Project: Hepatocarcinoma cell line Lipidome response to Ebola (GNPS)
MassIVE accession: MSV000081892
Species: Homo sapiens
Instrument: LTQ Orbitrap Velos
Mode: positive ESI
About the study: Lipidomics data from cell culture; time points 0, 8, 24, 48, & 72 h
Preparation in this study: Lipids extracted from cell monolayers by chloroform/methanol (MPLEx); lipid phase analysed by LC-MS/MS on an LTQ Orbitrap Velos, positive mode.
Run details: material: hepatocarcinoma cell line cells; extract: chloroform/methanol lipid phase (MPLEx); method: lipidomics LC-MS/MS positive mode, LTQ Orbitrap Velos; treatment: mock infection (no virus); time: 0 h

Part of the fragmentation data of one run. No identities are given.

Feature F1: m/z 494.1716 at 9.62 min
**Medium (5-20%)** 111.1265	125.0636	141.1500	157.0835	271.2733	290.1785	295.2994	321.1866	325.2425	364.3706	379.2321	391.3834	393.3830	405.3095	406.4044	417.4246	420.1541	431.4601	432.5236	433.3763	434.3904	436.2976	457.3475	458.3863	459.2078
**Strong (20-50%)** 477.3513
**Very strong (>50%)** 475.5406	476.4421

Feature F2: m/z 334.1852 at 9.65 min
**Weak (<5%)** 139.1118	141.1244	187.1002	206.9768	243.1592	271.2908	288.2449
**Medium (5-20%)** 111.0860	115.1087	123.1409	125.1042	137.1828	149.1172	157.0923	167.0854	204.2166	229.0830	256.9720	274.1612	292.2191	298.1422	299.1778
**Strong (20-50%)** 97.1361	109.0842	169.2086	171.0786
**Very strong (>50%)** 316.2752	317.2274

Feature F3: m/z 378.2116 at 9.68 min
**Medium (5-20%)** 109.0717	127.1211	151.1411	159.1978	171.1273	195.1239	231.1158	301.2120	311.2817	317.6669	318.3003	342.1117
**Strong (20-50%)** 95.0961	101.0989	111.1247	113.1058	123.1557	141.1352	142.0679	157.0924	343.1517	359.3555
**Very strong (>50%)** 97.0352	99.0092	115.0658	248.1920	360.2507	361.1125

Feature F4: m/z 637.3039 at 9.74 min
**Weak (<5%)** 307.1036	582.0098	619.4446
**Medium (5-20%)** 363.2095	413.0491	449.1208	469.1950
**Strong (20-50%)** 337.0248	525.2027
**Very strong (>50%)** 393.0949	581.2889

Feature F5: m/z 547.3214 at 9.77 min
**Weak (<5%)** 123.1250	197.1925	237.2705	303.1756	327.2433	361.1120	445.3029	470.3961	473.3304	486.8708
**Medium (5-20%)** 195.1462	311.2644	343.1694	459.2810	485.5804	488.7863	489.4348	501.4572	503.3629	511.4393	512.3735	528.4978	538.4382
**Strong (20-50%)** 309.2705	417.3001	487.5008
**Very strong (>50%)** 529.4214	530.4034

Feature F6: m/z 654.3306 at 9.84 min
**Weak (<5%)** 99.0261	353.0008	486.0990
**Medium (5-20%)** 329.0971	330.1007	409.0635	410.0669	541.1574	597.2194
**Strong (20-50%)** 542.1603
**Very strong (>50%)** 598.2233

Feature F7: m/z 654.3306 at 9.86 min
**Weak (<5%)** 541.2090
**Medium (5-20%)** 542.1751	597.2625
**Very strong (>50%)** 598.2312	637.3289

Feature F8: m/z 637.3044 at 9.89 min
**Weak (<5%)** 337.0797	469.1392	619.5228
**Medium (5-20%)** 393.0634	525.2658
**Very strong (>50%)** 581.2818

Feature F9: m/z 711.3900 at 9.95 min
**Weak (<5%)** 123.0417	597.2751	711.3862
**Medium (5-20%)** 621.3089	653.3356
**Strong (20-50%)** 447.1695
**Very strong (>50%)** 369.1825

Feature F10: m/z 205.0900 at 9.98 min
**Weak (<5%)** 111.0241	123.1547
**Medium (5-20%)** 81.0176	121.0918	135.0639	145.0719	159.2089	161.2039	177.2257
**Strong (20-50%)** 163.1725	187.1761
**Very strong (>50%)** 149.0779

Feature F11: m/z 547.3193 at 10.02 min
**Weak (<5%)** 151.1209	327.1813	361.3079	416.4160	427.2806	429.2955	471.3727	532.3946
**Medium (5-20%)** 123.0615	309.2104	311.3890	343.2233	417.2723	447.3402	459.3508	473.3960	485.4162	486.4477	487.3892	489.2768	501.3833	503.4505	511.2539	512.3876	528.5858	538.5569
**Strong (20-50%)** 530.4412
**Very strong (>50%)** 529.3996

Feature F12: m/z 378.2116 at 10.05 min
**Medium (5-20%)** 95.1296	125.0873	142.1487	181.1235	203.2602	227.2577	231.0612	251.1836	290.2611	301.2387	311.3100	315.3079	332.3613	342.2119	343.3734	350.2610
**Strong (20-50%)** 97.0962	101.1409	123.0908	141.1335	157.1261	248.2646	318.2748	359.3969
**Very strong (>50%)** 99.0385	115.1259	360.3231	361.2393

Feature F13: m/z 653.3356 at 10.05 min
**Weak (<5%)** 147.1170	245.0941	267.1508	311.1415	354.1914	367.2042	391.1063	541.1599	596.2982
**Medium (5-20%)** 353.1869	597.2220	597.2731	621.3087
**Strong (20-50%)** 181.0261	447.1692	653.3389
**Very strong (>50%)** 369.1824

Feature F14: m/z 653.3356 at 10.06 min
**Weak (<5%)** 621.4604
**Medium (5-20%)** 596.4852
**Strong (20-50%)** 447.2116	597.3384
**Very strong (>50%)** 369.1989

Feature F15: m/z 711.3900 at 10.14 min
**Weak (<5%)** 97.0016	211.0907	235.1279	285.2433	319.2214	350.8343	374.4324	676.3763
**Medium (5-20%)** 123.0414	137.0571	181.0840	193.0840	195.0997	209.0784	221.1137	223.0943	237.1096	253.1045	267.1200	279.1197	281.1306	295.1519	409.2176	491.2238	653.3356
**Strong (20-50%)** 447.1701	711.3991
**Very strong (>50%)** 369.1828

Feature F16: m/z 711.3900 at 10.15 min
**Weak (<5%)** 395.2477	523.4666	565.3418	580.6953	613.4091
**Medium (5-20%)** 325.3046	351.1755	369.1129	393.2450	409.1864	421.4487	423.3122	447.2314	451.3131	465.3635	467.4025	479.2964	597.5251	599.6119	611.4203	623.3785	651.4661	652.5676	692.6912	694.5340
**Strong (20-50%)** 581.4542	693.5320
**Very strong (>50%)** 653.4086

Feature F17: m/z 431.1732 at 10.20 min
**Weak (<5%)** 123.1516	197.0927	241.1356	271.3059	281.1985	283.2870	299.2891	301.2095	371.2834	373.2714	385.4099	395.3509	396.2335
**Medium (5-20%)** 179.0484	215.1727	242.9793	255.2055	279.2074	343.0422	357.0977	412.7344	414.3582
**Strong (20-50%)** 225.0143	319.0648	335.2321	413.3663
**Very strong (>50%)** 160.9992	375.1206

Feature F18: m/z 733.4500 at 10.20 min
**Medium (5-20%)** 92.9868	97.0633	106.1428	111.0804	118.0825	123.0415	151.0751	156.8357	180.8492	181.0834	191.1419	195.0971	214.1251	219.7471	234.1163	365.7737	393.9771	396.1755	581.5178	598.2817
**Very strong (>50%)** 184.0733

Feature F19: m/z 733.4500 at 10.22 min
**Medium (5-20%)** 389.2107	413.2371	475.3823	503.4189	517.4984	575.3434	585.6673	589.3015	604.4068	619.4626	629.5161	657.4683	687.3483	689.1449	697.7192	714.8027	724.5773
**Strong (20-50%)** 184.1328	543.4059	545.3727	645.4803	660.4589	673.5043	675.5449
**Very strong (>50%)** 603.5032	698.5231	715.5446	716.5683

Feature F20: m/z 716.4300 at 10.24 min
**Weak (<5%)** 151.0423	165.0835	179.1785	189.1469	398.3148	410.9412	466.2959	510.3723	586.3933	642.4246	656.1180	658.2740
**Medium (5-20%)** 191.1074	285.1116	508.2511	604.2460	681.3516	698.5143	699.6061
**Strong (20-50%)** 548.1542	660.3899
**Very strong (>50%)** 207.1381	410.1603

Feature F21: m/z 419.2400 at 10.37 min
**Weak (<5%)** 137.1807	149.0602	181.1578	195.2088	265.2674	291.2499	305.1919	342.1741	345.2633	347.0222	362.6531	382.3658
**Medium (5-20%)** 275.0697	289.2012	321.1301	331.3115	359.1326	361.2655	373.3357	375.3462	377.3488	383.3325	384.3174	391.3004	400.4912
**Strong (20-50%)** 363.3075	402.3373
**Very strong (>50%)** 401.3313

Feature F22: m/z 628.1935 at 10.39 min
**Weak (<5%)** 207.0139	209.1387	225.0722	241.1035	297.1516
**Medium (5-20%)** 389.0605	610.7381	611.4572
**Strong (20-50%)** 223.0692	355.1403	445.1463	593.1884
**Very strong (>50%)** 371.1143

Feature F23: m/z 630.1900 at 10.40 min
**Weak (<5%)** 208.0206	227.0984	241.0633	309.2593	311.3030	325.1939	374.2024	389.2605	500.2996	541.4269
**Medium (5-20%)** 207.0602	208.9853	224.0460	355.2298	356.1846	357.1156	445.1122	446.1689	611.7538	612.5549	613.3846
**Strong (20-50%)** 223.1260	225.1130	372.1438	447.2052
**Very strong (>50%)** 371.1654	373.1150	595.1494

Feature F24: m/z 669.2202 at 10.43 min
**Medium (5-20%)** 307.2120	653.1483
**Strong (20-50%)** 157.0755	237.1300	267.2827	311.3789	325.2229	349.2318	365.3706	411.3341	423.3518	439.2015	446.8276	450.5061	465.3749	481.3447	493.3352	497.4230	553.6575	557.4213	581.4662	595.4685	607.1520	611.6129	650.8600
**Very strong (>50%)** 539.3409	609.3324	651.6335

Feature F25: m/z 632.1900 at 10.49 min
**Medium (5-20%)** 226.0410	227.1071	243.1414	309.1369	337.2342	355.2265	359.0931	372.1690	427.2733	448.2273	543.1551	571.4391	574.4138	595.6265	613.4371
**Strong (20-50%)** 223.0766	224.0693	224.9651	357.1661	371.1607	374.1479	447.2554	449.2248	614.4551	615.3729
**Very strong (>50%)** 373.0864	375.0849	597.1792

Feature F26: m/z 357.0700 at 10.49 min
**Weak (<5%)** 91.0572	270.9752	341.0359
**Medium (5-20%)** 266.9992	267.9991
**Strong (20-50%)** 268.9962	285.0097	286.0100
**Very strong (>50%)** 287.0067	357.0677

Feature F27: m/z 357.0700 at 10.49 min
**Weak (<5%)** 124.8468	128.1191	151.1959	171.0684	210.7869	229.2848	241.1099	253.2097	257.0293	270.1586	288.3130	295.1994	296.1982	299.2704	300.2151	340.1474	342.2838
**Medium (5-20%)** 264.7061	271.0315	286.2120	297.1635	339.2076	341.2320
**Strong (20-50%)** 267.1605	267.9914	285.0526
**Very strong (>50%)** 269.0201	287.0183

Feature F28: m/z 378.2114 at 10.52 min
**Medium (5-20%)** 109.1236	138.9760	171.2175	209.2224	231.1516	269.0298	304.2090	311.1962	320.2984
**Strong (20-50%)** 95.0439	111.1101	123.1549	137.0529	141.0911	157.0745	290.3568	318.2297	342.2114	343.2238	359.1660
**Very strong (>50%)** 97.0771	99.0061	101.0071	113.0861	115.0325	248.0155	360.2674	361.2602

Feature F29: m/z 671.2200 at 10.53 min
**Medium (5-20%)** 237.2477	269.2195	325.3802	335.2058	351.3044	353.1608	367.1028	413.2221	437.3617	439.2927	441.3654	498.4406	539.4181	569.4957	597.4795	613.4691	639.4357
**Strong (20-50%)** 283.3097	383.3660	425.2968	583.4287	611.3985	612.4907	636.5004	652.8104	654.7863
**Very strong (>50%)** 541.3405	653.7214

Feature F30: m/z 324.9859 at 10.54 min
**Weak (<5%)** 97.1297	151.1999	210.0616	247.1367	253.1721	261.2596	278.3466	283.1666
**Medium (5-20%)** 109.1368	123.1459	137.1313	165.1018	179.2216	181.2141	183.0343	193.1730	195.2416	209.1867	211.2119	225.1844	237.1201	251.1804	265.2233	267.1846	279.2740	306.2326
**Strong (20-50%)** 289.1931
**Very strong (>50%)** 307.2440

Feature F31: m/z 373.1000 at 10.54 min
**Weak (<5%)** 95.9685	132.9959	146.0936	266.9899	301.1835	318.9164
**Medium (5-20%)** 285.0094	286.0095
**Strong (20-50%)** 268.9959
**Very strong (>50%)** 287.0067	357.0675

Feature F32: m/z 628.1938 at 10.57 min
**Weak (<5%)** 207.0826	225.1187	241.1531	383.2182	429.1406	511.3014	577.2130
**Medium (5-20%)** 296.8949	389.0713	609.5590	610.7645	611.5192
**Strong (20-50%)** 223.0604	355.0509	445.0548
**Very strong (>50%)** 371.0932	593.1736

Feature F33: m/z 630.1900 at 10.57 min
**Weak (<5%)** 209.0963	235.2995	389.2968	487.3199	499.3665	535.4853
**Medium (5-20%)** 224.1104	267.2039	308.3406	355.1310	356.1959	425.1420	445.3424	446.3343	498.4583	541.4062	585.6240	593.8597
**Strong (20-50%)** 223.2168	225.1415	357.2798	371.1013	372.1316	447.2274	612.2897	613.4634
**Very strong (>50%)** 373.1261	595.2118

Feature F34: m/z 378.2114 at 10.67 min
**Medium (5-20%)** 109.0981	125.1342	129.0989	137.1709	155.1889	159.0234	171.1286	231.1550	250.1486	290.1641	311.2011	334.1704	342.2245	369.7740
**Strong (20-50%)** 111.1192	113.1228	123.1337	141.1179	142.1699	248.2621	318.1896	343.1763
**Very strong (>50%)** 97.0174	99.0645	115.1092	157.0959	360.1976	361.2381

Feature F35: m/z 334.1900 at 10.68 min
**Medium (5-20%)** 109.1288	111.1081	123.1542	125.0721	127.1425	131.1571	137.1795	141.1713	153.1160	155.1038	157.0931	167.1583	169.0045	171.1316	203.1789	204.1768	236.2941	271.1219	274.2769	298.3081	306.3239
**Strong (20-50%)** 97.1303	101.1391	113.0188	115.1022	299.2220
**Very strong (>50%)** 316.2409	317.2843

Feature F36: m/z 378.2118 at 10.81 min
**Medium (5-20%)** 109.1350	125.1002	127.1359	137.0410	139.0419	171.1096	179.1968	181.2151	227.1387	290.3053	295.3404	315.2526	316.3195	320.3043	369.3726
**Strong (20-50%)** 101.1397	111.1334	113.1078	115.1132	123.1216	141.1663	157.1560	359.4086
**Very strong (>50%)** 97.0608	99.1359	248.1445	360.3384	361.2432

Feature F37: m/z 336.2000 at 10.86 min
**Weak (<5%)** 99.0725	111.1231	115.0797	137.9626	164.1595	181.0343	224.1367	237.2602	240.2302	260.1695	261.2442	292.2997
**Medium (5-20%)** 97.1231	101.1105	113.0763	178.1221	206.1749	218.1590	222.2700	274.2406	276.2592	278.1360	290.2288	294.2481	300.3169	301.1427
**Strong (20-50%)** 319.2545
**Very strong (>50%)** 318.2243

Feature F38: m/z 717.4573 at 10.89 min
**Weak (<5%)** 410.1495	588.3672
**Medium (5-20%)** 191.1405	532.2059	699.8400
**Strong (20-50%)** 644.3606
**Very strong (>50%)** 700.4976

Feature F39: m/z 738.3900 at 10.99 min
**Medium (5-20%)** 199.2208	388.7188	410.0839	461.1750	462.3693	464.3305	478.2964	492.3823	494.2227	495.3810	505.4075	536.5444	549.4848	564.2549	650.6318	664.2894	675.5842	676.9684	679.6451	680.5348	702.6853	703.5549	719.7283
**Strong (20-50%)** 608.4878	677.9931	720.5830	721.6052
**Very strong (>50%)** 548.2902

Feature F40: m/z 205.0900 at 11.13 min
**Weak (<5%)** 83.0858	95.1029	109.1047	188.1327	197.1760
**Medium (5-20%)** 107.0659	121.1304	123.0964	135.0880	145.0710	159.1974	161.1008	163.9730
**Strong (20-50%)** 147.1504	163.1458	177.1044
**Very strong (>50%)** 149.0884	187.1576

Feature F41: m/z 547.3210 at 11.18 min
**Weak (<5%)** 211.0915	237.1988	327.2720	447.2798	513.3793	538.6312
**Medium (5-20%)** 241.2872	303.1713	311.2926	335.2753	341.2161	373.2639	403.3095	417.1441	459.1562	471.2080	473.3643	485.3669	488.4426	501.3531	503.3319	511.3863	512.3054	528.5616
**Strong (20-50%)** 487.2099	489.3820
**Very strong (>50%)** 529.4163	530.3575

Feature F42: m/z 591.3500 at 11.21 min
**Weak (<5%)** 433.2661
**Medium (5-20%)** 251.1086	289.1359	291.2112	387.3095	405.3318	417.3426	459.3579	477.1068	487.4280	491.3733	493.1929	501.4509	503.3958	515.3558	517.4491	529.4586	545.5857	547.4156	555.5086	556.3227	559.4653	572.4984
**Strong (20-50%)** 461.3398	531.3447	533.3698
**Very strong (>50%)** 573.4818	574.4438

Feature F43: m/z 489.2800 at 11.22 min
**Weak (<5%)** 137.1496	193.1177	283.1777	301.1260	389.3615
**Medium (5-20%)** 273.1742	317.1957	335.3166	341.1731	345.2487	359.3103	377.3042	427.4227	429.3597	431.3632	433.3023	443.5340	445.4582	453.3099	454.3370	455.4402	470.4274	478.3124
**Strong (20-50%)** 401.0708	415.1306	472.3984	480.9064
**Very strong (>50%)** 471.4609

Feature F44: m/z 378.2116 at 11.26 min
**Medium (5-20%)** 109.1445	131.0872	137.0913	142.1611	153.1601	155.1578	171.0851	191.2238	220.2736	289.2547	295.2579	301.2567	318.2145	334.1838	342.3246	359.3508
**Strong (20-50%)** 101.1258	113.1276	115.1509	141.0376	157.1431	320.3186	343.2829
**Very strong (>50%)** 97.1091	99.1041	248.1816	360.2931	361.2600

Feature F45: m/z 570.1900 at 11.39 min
**Weak (<5%)** 505.2131	535.3468	551.4703	552.4731
**Medium (5-20%)** 371.0880	372.1412	553.3949
**Strong (20-50%)** 373.0876
**Very strong (>50%)** 521.0781

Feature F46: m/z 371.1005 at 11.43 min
**Weak (<5%)** 106.0863	123.0418	133.0862	149.0448	183.0633	268.9778	339.0383
**Medium (5-20%)** 281.0514	299.0612
**Strong (20-50%)** 266.9991
**Very strong (>50%)** 285.0097	355.0701

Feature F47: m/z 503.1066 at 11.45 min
**Weak (<5%)** 123.0803	264.2675	399.0059
**Medium (5-20%)** 147.0657	167.0555	239.0945	341.0179	359.0287
**Strong (20-50%)** 221.0844	326.9662	344.9766	415.0369
**Very strong (>50%)** 149.0450	281.0512	299.0619

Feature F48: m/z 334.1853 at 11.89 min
**Medium (5-20%)** 132.1163	141.1084	155.1829	178.0206	187.1977	189.2057	194.1873	199.2010	202.1450	204.0604	243.1642	257.1476	259.1819	270.2416	271.1383	274.2831	275.1837	276.2393	298.6801
**Strong (20-50%)** 101.0799	113.0874	149.1533	157.1337	169.1574	171.1630	299.3268
**Very strong (>50%)** 316.2914	317.2735

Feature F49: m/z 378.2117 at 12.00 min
**Medium (5-20%)** 124.1169	139.1549	155.1313	169.2072	195.1857	236.0843	295.2379	301.3318	311.2578	332.3453	355.1922
**Strong (20-50%)** 95.1268	101.1191	113.1240	123.1202	137.1180	142.1432	157.0688	231.1417	342.3639	343.3034
**Very strong (>50%)** 99.0106	115.1400	141.1243	248.2498	318.2924	360.3294	361.3068

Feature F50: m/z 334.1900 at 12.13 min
**Weak (<5%)** 139.1062	193.1889	217.2526	241.2526	275.3223	276.2991	281.2748	315.3922
**Medium (5-20%)** 109.1407	125.1503	131.1451	141.1723	149.1396	155.1873	157.1909	169.1990	171.1506	202.2445	204.2299	215.2207	259.1926	271.1280	274.3267	298.2542
**Strong (20-50%)** 113.0398	299.1722
**Very strong (>50%)** 316.3055	317.2361

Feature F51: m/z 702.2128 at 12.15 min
**Weak (<5%)** 95.0385	115.9098	207.0331	352.9287	354.9553	410.1614	439.8408	466.8904	471.4087	489.7913	517.3807	652.4294	675.2862	680.4592
**Medium (5-20%)** 149.0446	225.0430	266.9982	371.0994	429.0913
**Strong (20-50%)** 223.0636	281.0512	285.0094	299.0621	341.0178	359.0286
**Very strong (>50%)** 355.0700
